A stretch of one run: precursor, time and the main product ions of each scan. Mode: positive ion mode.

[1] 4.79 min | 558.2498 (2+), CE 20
s (> 40 %) | 558.2488
m (10–40 %) | 70.0642 229.1174 492.7170 493.2205 887.3817
w (≤ 10 %) | 86.0583 129.1001 167.0796 197.0994 233.1198 286.1358 483.7159 559.7602

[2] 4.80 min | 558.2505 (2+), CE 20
s (> 40 %) | 70.0650 229.1174 558.2499
m (10–40 %) | 492.7202 514.7325 887.3821
w (≤ 10 %) | 42.0336 171.0732 226.1195 274.0913 482.5819 500.2845 556.7481 639.3317

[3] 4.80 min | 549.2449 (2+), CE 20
s (> 40 %) | 70.0658 549.2449
m (10–40 %) | 44.0490 126.0542 136.0609 153.0648 229.1165 330.0584 399.1850 483.7181 513.7247 514.2265 523.4868 699.2978

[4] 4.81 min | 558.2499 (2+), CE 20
s (> 40 %) | 70.0649 558.2488
m (10–40 %) | 60.0449 185.0913 201.0866 229.1183 492.7236 515.2327 887.3809
w (≤ 10 %) | 115.0851 233.1095 461.7039 515.7366 543.2400

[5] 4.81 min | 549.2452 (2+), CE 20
s (> 40 %) | 70.0649 549.2449
m (10–40 %) | 44.0495 229.1175 400.1914 484.2146 513.7252 514.2272 540.2312 675.3239
w (≤ 10 %) | 102.0545 484.7160 514.7233 869.3670

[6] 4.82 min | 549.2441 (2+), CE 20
s (> 40 %) | 70.0649 549.2437
m (10–40 %) | 44.0496 127.0868 229.1161 301.1404 399.1849 483.7148 484.2133 513.7218 699.3034 869.3688
w (≤ 10 %) | 169.1089 286.1045

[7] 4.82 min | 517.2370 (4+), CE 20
s (> 40 %) | 44.0499 171.0758 257.1128 493.5877 508.4724 555.6078 593.9479 611.2995 611.7995
m (10–40 %) | 70.0648 127.0841 555.2737 593.6190 632.2961

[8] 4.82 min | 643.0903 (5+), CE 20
s (> 40 %) | 643.0897
m (10–40 %) | 70.0650 274.0913
w (≤ 10 %) | 44.0496 115.0872 126.0624 191.0798 248.3571 292.1012 517.2405 549.7517 609.4709 646.2863 650.2877

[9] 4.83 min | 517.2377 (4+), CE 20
s (> 40 %) | 44.0504 56.0487 127.0501 493.9155 508.4751 555.2731 593.6187 611.3002 611.8002 739.8809
m (10–40 %) | 84.0817 129.1015 593.9490 650.9641

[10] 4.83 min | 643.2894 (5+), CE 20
s (> 40 %) | 643.2894
m (10–40 %) | 70.0648 116.0707
w (≤ 10 %) | 44.0496 58.0645 129.1024 143.0805 171.0752 173.0546 173.0915 197.1010 199.0701 630.3538 646.4913

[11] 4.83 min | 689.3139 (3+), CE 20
s (> 40 %) | 129.1019 689.3132
m (10–40 %) | 70.0648 171.0761 183.0517 285.1570 572.7784 580.2862 594.0570 612.8118 643.4901 691.3062 691.6367 783.3549

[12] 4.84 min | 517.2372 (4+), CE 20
s (> 40 %) | 70.0278 70.0649 129.1007 508.4742 508.7269 509.2261 555.6072 593.6167 611.2994 611.8019 650.9643
m (10–40 %) | 493.7201 512.9825 619.2682

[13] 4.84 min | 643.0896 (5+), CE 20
s (> 40 %) | 643.0892
m (10–40 %) | 44.0489 70.0636
w (≤ 10 %) | 56.0487 84.0809 116.0706 145.0593 171.0760 173.0900 326.0843 517.4802 544.4954 588.4681 766.0046

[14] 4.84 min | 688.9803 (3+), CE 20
s (> 40 %) | 688.9776
m (10–40 %) | 44.0501 129.1012 141.1022 171.0748 186.1227 639.6186 687.0957 691.3095 691.6413 691.9709 815.8503
w (≤ 10 %) | 310.1487 552.8560

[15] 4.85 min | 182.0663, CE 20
s (> 40 %) | 42.0340 43.0292 68.0245 167.0428 182.0685
m (10–40 %) | 42.0429 44.0127 53.0388 82.0638 109.0771 112.0641 154.0737 164.1423 165.0410

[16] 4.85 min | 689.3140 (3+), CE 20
s (> 40 %) | 689.3126
m (10–40 %) | 70.0663 129.1012 144.0748 155.0444 171.0767 549.7434 643.2925 687.6516 691.3083 895.4227
w (≤ 10 %) | 366.1349 589.6060 653.8717

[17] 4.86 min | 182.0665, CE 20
s (> 40 %) | 42.0337 167.0444 182.0668
m (10–40 %) | 42.0219 43.0196 43.0286 53.0380 68.0232 112.0518 123.0887 140.0457 165.0412
w (≤ 10 %) | 44.0326 95.0599

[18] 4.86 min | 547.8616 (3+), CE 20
s (> 40 %) | 70.0646 229.1161 549.7455
m (10–40 %) | 44.0496 70.0288 263.0858 399.1856 483.7156 513.7247 542.1892 542.5256 547.8644 550.2455 869.3663

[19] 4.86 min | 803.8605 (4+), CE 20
s (> 40 %) | 274.0917 803.8641
m (10–40 %) | 70.0647 126.0539 171.0761 259.1402 366.1331 377.6696 398.1105 576.8522 599.2805 669.3021 835.8723 874.7027

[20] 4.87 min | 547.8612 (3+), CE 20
s (> 40 %) | 44.0492 70.0644 129.1023 263.0880 399.1852 483.7185 547.8618 549.7471 550.2456
m (10–40 %) | 86.0590 229.1180 542.1885 542.8616 699.2985

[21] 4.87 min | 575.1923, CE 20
s (> 40 %) | 152.0557
m (10–40 %) | 135.0293
w (≤ 10 %) | 110.0330 112.0782 134.0452 144.0646 152.0788 218.0463 245.0907 274.0877 404.6948 507.5355 535.5505 555.8652

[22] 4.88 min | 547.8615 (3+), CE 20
s (> 40 %) | 70.0647 129.1012 542.5222 547.8622 549.7452
m (10–40 %) | 44.0496 70.0284 88.0377 102.0551 229.1187 263.0883 505.5109 533.1866 869.3718

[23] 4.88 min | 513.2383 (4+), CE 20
s (> 40 %) | 70.0655 129.1004 182.0685 504.9730 588.2855 588.6209 603.3027 603.7990
m (10–40 %) | 88.0396 130.0502 500.2229 504.4682 554.7749 645.9670

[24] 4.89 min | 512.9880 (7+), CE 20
s (> 40 %) | 182.0668
m (10–40 %) | 43.0175 70.0286 70.0652 85.0282 129.1026 504.4783 588.2849 588.6166 588.9493 603.3038 603.8031 645.6317 645.9722

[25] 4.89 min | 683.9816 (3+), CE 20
s (> 40 %) | 683.9817
m (10–40 %) | 44.0498 126.0537 172.0692 643.0853 686.3103
w (≤ 10 %) | 116.0727 186.1241 213.1214 225.5750 249.0516 571.5228 642.8696 737.4912

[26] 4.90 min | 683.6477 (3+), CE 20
s (> 40 %) | 683.6485
m (10–40 %) | 43.0179 127.0491 129.1031
w (≤ 10 %) | 70.0656 115.0875 186.1244 286.1392 380.1626 582.6049 588.2975 607.7335 643.0917 686.3151

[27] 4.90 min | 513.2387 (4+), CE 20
s (> 40 %) | 182.0668
m (10–40 %) | 44.0493 56.0488 70.0655 127.0508 129.1011 130.0496 186.1222 253.0450 285.1048 504.9784 588.2850 588.6223 603.3033

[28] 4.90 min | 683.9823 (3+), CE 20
s (> 40 %) | 683.9832
m (10–40 %) | 70.0654
w (≤ 10 %) | 44.0490 141.0660 155.0795 167.0534 171.0773 172.0719 253.0467 274.0944 380.1885 603.8046 731.3745 775.5875

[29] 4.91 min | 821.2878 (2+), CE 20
s (> 40 %) | 821.2869
m (10–40 %) | 70.0648 185.0932 189.0865 190.0931 274.0918 627.2571 678.2910 683.6592 697.2922 747.0795 822.7895 823.2826 1142.1182

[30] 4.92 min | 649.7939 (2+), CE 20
s (> 40 %) | 649.7933
m (10–40 %) | 110.0696 171.0757 230.1177 435.1624 589.2961 598.9127 651.2975 699.2951 770.5703 775.5985 775.8276 798.3735 811.7214

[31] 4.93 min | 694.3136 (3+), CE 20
s (> 40 %) | 159.0751 167.0572 189.0870 244.0922 315.1279 589.2695 589.6083 694.3135 883.4065 883.9080
m (10–40 %) | 44.0486 228.0970 286.1402 589.9461

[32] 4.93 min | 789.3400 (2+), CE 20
s (> 40 %) | 274.0911 292.1022 630.3544 833.4365
m (10–40 %) | 121.0271 167.0336 167.0561 179.0341 196.0592 239.1493 293.1057 562.7665 643.7947 995.4890

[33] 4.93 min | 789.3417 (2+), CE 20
s (> 40 %) | 274.0919 292.1017
m (10–40 %) | 121.0273 167.0329 197.0434 214.0699 239.1489 498.2463 562.7686 643.7909 644.2960 789.3418 833.4287 834.4410

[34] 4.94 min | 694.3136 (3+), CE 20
s (> 40 %) | 159.0751 167.0561 187.0708 244.0916 315.1302 589.6072 694.3127 883.4037 883.9044 884.4150
m (10–40 %) | 129.1017 354.1347 590.6086 798.3749

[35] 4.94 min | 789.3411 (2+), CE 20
s (> 40 %) | 274.0923 292.1022 630.3548 643.7903 644.2932
m (10–40 %) | 60.0443 121.0289 167.0328 167.0563 179.0339 239.1490 275.0946 631.3590 833.4335

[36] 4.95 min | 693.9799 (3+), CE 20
s (> 40 %) | 129.1014 159.0753 187.0709 244.0927 315.1290 399.6880 589.2706 589.9438 693.9775 883.4041 883.9058
m (10–40 %) | 143.0802 589.6092 884.4044

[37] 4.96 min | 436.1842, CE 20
s (> 40 %) | 55.0181 74.0058 141.1020 146.0279 202.0519 229.1167 297.1555 298.1409 305.0931 306.0740 323.1004 356.1284 420.1659 436.1855

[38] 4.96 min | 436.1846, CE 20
s (> 40 %) | 55.0164 100.0185 127.0497 146.0264 212.0926 247.1262 288.0640 419.1607 436.1834
m (10–40 %) | 42.0341 73.0273 141.0984 184.0704 260.1072

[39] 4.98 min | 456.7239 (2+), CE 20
s (> 40 %) | 70.0658 187.1067
m (10–40 %) | 53.0001 71.0690 131.0804 155.0808 186.1225 213.1230 357.1732 423.1442 454.2275 568.2618 672.2515 695.3475

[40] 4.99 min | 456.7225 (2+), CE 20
s (> 40 %) | 70.0651 84.0808 187.1067
m (10–40 %) | 71.0677 111.0429 123.0537 129.1012 305.1433 335.6651 413.1681 454.2331 497.5152 502.8686 554.2924

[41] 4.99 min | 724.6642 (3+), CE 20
s (> 40 %) | 724.6640
m (10–40 %) | 70.0641 129.1014 174.0863 202.0808 388.1443 699.3196 892.4202 892.9276
w (≤ 10 %) | 169.1308 259.1020 273.1605 651.0895 718.3214

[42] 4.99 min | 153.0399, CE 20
s (> 40 %) | 43.0286 53.0138 58.0660 71.0503 82.0360 110.0344 153.0383
m (10–40 %) | 56.0123 56.0466 69.0091 72.0807 136.0139

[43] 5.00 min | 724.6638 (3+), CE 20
s (> 40 %) | 724.6627
m (10–40 %) | 70.0649 129.1017 171.0750 202.0815 241.0910 388.1440 699.3181 699.6567 892.4240 892.9261 893.4256
w (≤ 10 %) | 174.0851 442.2299

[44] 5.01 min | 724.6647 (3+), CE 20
s (> 40 %) | 724.6642
m (10–40 %) | 70.0644 129.1032 143.0816 171.0751 174.0847 202.0818 259.1016 388.1460 595.6219 892.4141 892.9258 893.4230
w (≤ 10 %) | 203.0835

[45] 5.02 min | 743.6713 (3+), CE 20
s (> 40 %) | 743.6718
m (10–40 %) | 127.0493 169.1317 737.3307 737.6650 742.0013 892.9225
w (≤ 10 %) | 155.0446 171.0757 172.0763 339.1991 622.2940 718.3307 892.4253

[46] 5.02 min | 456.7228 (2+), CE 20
s (> 40 %) | 70.0651 129.1003
m (10–40 %) | 44.0496 84.0796 120.0427 155.1167 161.0538 173.0923 187.1076 188.1121 449.1946 454.2336 459.2169 727.3422

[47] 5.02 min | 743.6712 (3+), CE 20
s (> 40 %) | 743.6715
m (10–40 %) | 70.0642 129.1010 155.0453 171.0754 172.0701 298.1135 442.2287 737.6670 741.6653 742.0008 771.8747 892.4211 892.9256

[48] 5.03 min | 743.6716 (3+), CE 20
s (> 40 %) | 743.6700
m (10–40 %) | 70.0654 171.0757 172.0732 187.0693 214.0835 242.1121 253.0916 367.1482 383.1920 445.1656 737.6677 742.0038 893.4247

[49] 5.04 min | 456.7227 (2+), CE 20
s (> 40 %) | 45.0333 70.0647 129.1003 151.0616 174.0916 187.1069 238.1174 239.0994 259.1275
m (10–40 %) | 136.0519 139.0788 192.0996 209.0692 280.1157

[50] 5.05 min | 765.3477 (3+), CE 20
s (> 40 %) | 765.3462
m (10–40 %) | 117.0376 121.0296 129.1012 166.0717 187.1072 357.1777 367.1548 420.1823 454.2330 512.2551 684.3167 703.3160 759.3424

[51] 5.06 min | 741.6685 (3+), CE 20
s (> 40 %) | 367.1486 741.6691 743.3356 743.6700 743.9978
m (10–40 %) | 70.0650 173.0916 186.0858 229.0974 376.0867 384.1938 445.1696 737.6583 892.4226

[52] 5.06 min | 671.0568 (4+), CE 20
s (> 40 %) | 116.0697 166.0735 171.0765 286.1396 367.1491 799.0269 799.3638
m (10–40 %) | 70.0660 137.0793 138.0555 214.1143 287.1431 800.0296 800.6976

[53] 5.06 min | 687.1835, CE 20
s (> 40 %) | 189.0374 355.0858
w (≤ 10 %) | 129.1008 190.0408 356.0903 583.9421

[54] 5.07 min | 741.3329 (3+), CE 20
s (> 40 %) | 741.3328
m (10–40 %) | 70.0654 129.1038 159.0771 171.0755 173.0887 186.0881 230.0810 286.1371 367.1465 743.3361 743.6736 743.9615 744.0052

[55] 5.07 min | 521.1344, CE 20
s (> 40 %) | 44.0497 69.0324 72.0821 83.0668 84.0812 166.0896 189.0365 191.0835 208.1088 347.1606 379.2358 502.9532 518.0167 518.2589

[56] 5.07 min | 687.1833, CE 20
s (> 40 %) | 189.0376 355.0867
w (≤ 10 %) | 70.0649 187.0694 190.0411 244.0908 356.0912 367.1464 583.9446 595.6125

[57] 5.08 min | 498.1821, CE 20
s (> 40 %) | 73.0285 85.0260 145.0684 149.0591 155.0536 156.0754 168.0562 168.0770 171.1116 339.1354 413.1241 430.2065 450.7556 489.7697

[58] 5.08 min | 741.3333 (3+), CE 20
s (> 40 %) | 367.1497 741.3327
m (10–40 %) | 129.1027 136.0614 143.0807 171.0772 187.0695 242.1153 261.1197 286.1406 743.3362 743.6696 744.0040 892.4268

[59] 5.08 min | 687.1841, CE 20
s (> 40 %) | 189.0376 355.0867
w (≤ 10 %) | 190.0407 356.0895 368.1536

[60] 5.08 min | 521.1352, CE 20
s (> 40 %) | 45.0331 55.0178 86.0957 134.0938 148.1118 151.0629 166.0741 166.0859 182.0815 183.1129 248.0428 269.1206 344.0919 503.2067

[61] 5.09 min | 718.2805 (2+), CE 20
s (> 40 %) | 129.1007 274.0911 292.1016
m (10–40 %) | 70.0652 122.0305 167.0332 197.0455 244.1280 256.0806 275.0968 367.1499 488.2331 691.3127 692.3172

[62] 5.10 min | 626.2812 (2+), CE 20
s (> 40 %) | 626.2822
m (10–40 %) | 70.0652 85.0287 274.0929 367.1522 553.2592 700.3014
w (≤ 10 %) | 44.0488 120.0815 163.1230 167.0536 395.1525 555.2713 699.3043

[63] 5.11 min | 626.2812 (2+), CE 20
s (> 40 %) | 626.2839
m (10–40 %) | 70.0649 171.0762 286.1391 553.2611 569.2519 617.2694 699.3027
w (≤ 10 %) | 116.0695 136.0614 173.0903 384.1872 600.2714 770.3196

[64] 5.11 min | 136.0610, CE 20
s (> 40 %) | 43.0280 45.0322 53.0046 65.0423 94.0512 108.0813 136.0637
m (10–40 %) | 55.0168 67.0387 133.0742

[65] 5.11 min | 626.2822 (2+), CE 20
s (> 40 %) | 626.2812
m (10–40 %) | 70.0649 286.1378 627.7828
w (≤ 10 %) | 143.0806 171.0757 173.0908 383.1898 384.1938 540.2371 553.2564 617.2799 624.2927 699.2914

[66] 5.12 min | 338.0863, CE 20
s (> 40 %) | 144.0434 162.0542
m (10–40 %) | 116.0487 150.0544 163.0579 338.0870
w (≤ 10 %) | 44.0498 60.0435 114.0903 116.0654 120.0797 122.0612 152.0638

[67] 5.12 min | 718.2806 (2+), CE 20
s (> 40 %) | 274.0907 292.1021
m (10–40 %) | 121.0281 129.1012 167.0325 171.0753 197.0434 226.1173 244.1279 256.0821 286.1359 691.3122 720.0071 884.4225

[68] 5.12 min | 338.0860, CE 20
s (> 40 %) | 144.0440 162.0545
m (10–40 %) | 122.0595 150.0551
w (≤ 10 %) | 60.0443 114.0919 120.0796 131.1162 145.0461 163.0586 173.1267 338.0851

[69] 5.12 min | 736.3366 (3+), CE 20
s (> 40 %) | 286.1383 736.3384
m (10–40 %) | 70.0658 84.0807 129.1027 143.0798 171.0764 344.1541 372.1490 383.1908 678.9734 697.6525 697.9852 730.3326

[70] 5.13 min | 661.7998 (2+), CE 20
s (> 40 %) | 661.8005
m (10–40 %) | 70.0654 187.1048
w (≤ 10 %) | 44.0490 131.0817 143.0806 157.0963 171.0761 367.1548 454.2299 484.2173 624.3002 663.3005 699.3051

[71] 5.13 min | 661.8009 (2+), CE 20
s (> 40 %) | 661.7997
m (10–40 %) | 70.0648 171.0768 187.1073
w (≤ 10 %) | 141.1033 230.0791 343.1677 455.2303 551.2361 663.3094 699.2991 798.3319 842.3880 869.3708

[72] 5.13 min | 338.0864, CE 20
s (> 40 %) | 144.0441 162.0541
m (10–40 %) | 145.0479 150.0540 163.0577
w (≤ 10 %) | 72.0449 120.0800 122.0081 122.0577 129.1022 136.0760 173.1270 188.0925 338.0860

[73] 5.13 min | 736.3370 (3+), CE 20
s (> 40 %) | 116.0695 736.3363
m (10–40 %) | 70.0651 187.0699 243.1068 286.1373 372.1480 383.1932 678.6485 730.9975 731.5110 912.4008 913.4088 961.4340

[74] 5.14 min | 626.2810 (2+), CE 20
s (> 40 %) | 626.2815
m (10–40 %) | 553.2606
w (≤ 10 %) | 70.0646 116.0691 143.0818 155.0816 169.0979 171.0764 286.1389 484.2155 554.7641 627.7857 628.2903 699.3062

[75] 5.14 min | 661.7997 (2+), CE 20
s (> 40 %) | 661.7991
m (10–40 %) | 70.0653 187.1077
w (≤ 10 %) | 68.0494 86.0588 244.1267 298.1106 357.1758 454.2273 588.9040 624.2940 663.3099 663.3188 699.3042

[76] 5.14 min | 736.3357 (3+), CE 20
s (> 40 %) | 736.3387
m (10–40 %) | 44.0499 70.0661 116.0709 129.1015 143.0809 159.0750 173.0912 187.0695 283.0971 372.1484 383.1892 697.6486 729.9980

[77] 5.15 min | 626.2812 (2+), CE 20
s (> 40 %) | 626.2825
m (10–40 %) | 383.1905 484.2184
w (≤ 10 %) | 70.0647 116.0712 171.0756 286.1394 298.1004 439.2005 483.7187 553.2590 569.2539 699.3036 700.3075

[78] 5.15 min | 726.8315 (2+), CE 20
s (> 40 %) | 726.8305
m (10–40 %) | 171.0756 173.0917 286.1379 383.1919 728.3348
w (≤ 10 %) | 121.0275 201.0869 240.0966 258.1071 274.0895 292.1033 317.1448 729.3356

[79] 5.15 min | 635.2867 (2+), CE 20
s (> 40 %) | 635.2878
m (10–40 %) | 70.0655 86.0594 151.0608 152.0641 166.0859 171.0754 187.1059 440.2145 541.7490 636.7931 637.7720 724.0773
w (≤ 10 %) | 332.1391

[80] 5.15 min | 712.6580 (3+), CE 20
s (> 40 %) | 286.1389 383.1925 712.6602
m (10–40 %) | 131.0612 155.0798 173.0543 173.0899 190.0811 274.0923 710.9994 715.3194 841.0883 917.9222 926.4137

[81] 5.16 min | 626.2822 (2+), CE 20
s (> 40 %) | 626.2803
w (≤ 10 %) | 70.0646 173.0916 229.1145 272.1312 286.1023 286.1413 448.1961 453.1445 568.7590 569.2550 627.7852 671.3063 699.2993

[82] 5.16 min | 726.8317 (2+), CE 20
s (> 40 %) | 726.8314
w (≤ 10 %) | 60.0454 70.0647 116.0708 127.0863 129.1027 171.0758 173.0917 286.1357 300.1135 301.1167 345.1406 383.2131 728.3373

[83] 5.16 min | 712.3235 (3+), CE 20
s (> 40 %) | 70.0653 286.1393 712.3241 876.8883 877.3931
m (10–40 %) | 116.0715 383.1912 655.6278 706.6523 707.3238 714.0033 727.3380 917.9351 1010.4528

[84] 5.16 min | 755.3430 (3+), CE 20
s (> 40 %) | 70.0650 755.3394
m (10–40 %) | 44.0491 116.0688 171.0780 189.0882 259.1089 286.1406 287.1418 429.1745 440.2165 626.2792 749.3359 756.8450

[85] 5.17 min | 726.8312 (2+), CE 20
s (> 40 %) | 726.8305
m (10–40 %) | 173.0912 201.0860 728.3352
w (≤ 10 %) | 86.0606 129.1031 143.0806 171.0757 240.0968 258.1082 286.1392 300.1182 383.1915 729.3327

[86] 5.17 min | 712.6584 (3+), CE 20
s (> 40 %) | 70.0645 116.0703 286.1400 301.1127 712.6539
m (10–40 %) | 173.0888 190.0821 224.0655 383.1928 710.9934 876.8900 877.3885 925.9202 1010.9426

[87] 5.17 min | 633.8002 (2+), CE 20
s (> 40 %) | 633.7997
m (10–40 %) | 60.0442 70.0645 127.0853 166.0727 187.1061 286.1384 454.2239 635.7868 636.2888
w (≤ 10 %) | 61.0295 292.5405 534.7639 600.4788

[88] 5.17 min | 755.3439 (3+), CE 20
s (> 40 %) | 755.3425
m (10–40 %) | 116.0705 171.0764 173.0893 219.1255 274.0926 286.1390 383.1897 384.1942 554.7620 626.2783 626.7816 756.8486 771.4442

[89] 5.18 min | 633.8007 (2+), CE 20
s (> 40 %) | 633.7997
m (10–40 %) | 44.0496 70.0654 140.0857 155.0825 185.0921 280.1144 311.1417 316.0923 533.7629 626.2883 628.6868 635.7937 636.2892

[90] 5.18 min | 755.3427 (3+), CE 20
s (> 40 %) | 755.3440
m (10–40 %) | 173.0912 188.1042 383.1932
w (≤ 10 %) | 145.0592 171.0760 204.0845 230.1115 240.0971 275.0960 286.1384 292.1032 337.1534 741.5180

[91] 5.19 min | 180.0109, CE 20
s (> 40 %) | 41.0377 42.0333 45.0323 55.0438 56.0489 70.0654 79.0414 97.0096 117.0714 118.0531 118.0622 119.0599 121.0761 151.0540

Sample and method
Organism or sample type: Homo sapiens
Mass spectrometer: Bruker TIMS tof MS
Study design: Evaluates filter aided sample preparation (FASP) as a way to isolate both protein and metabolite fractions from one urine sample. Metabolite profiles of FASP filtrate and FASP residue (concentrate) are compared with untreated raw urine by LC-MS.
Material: urine
Extract: FASP residue (concentrate)
Sample: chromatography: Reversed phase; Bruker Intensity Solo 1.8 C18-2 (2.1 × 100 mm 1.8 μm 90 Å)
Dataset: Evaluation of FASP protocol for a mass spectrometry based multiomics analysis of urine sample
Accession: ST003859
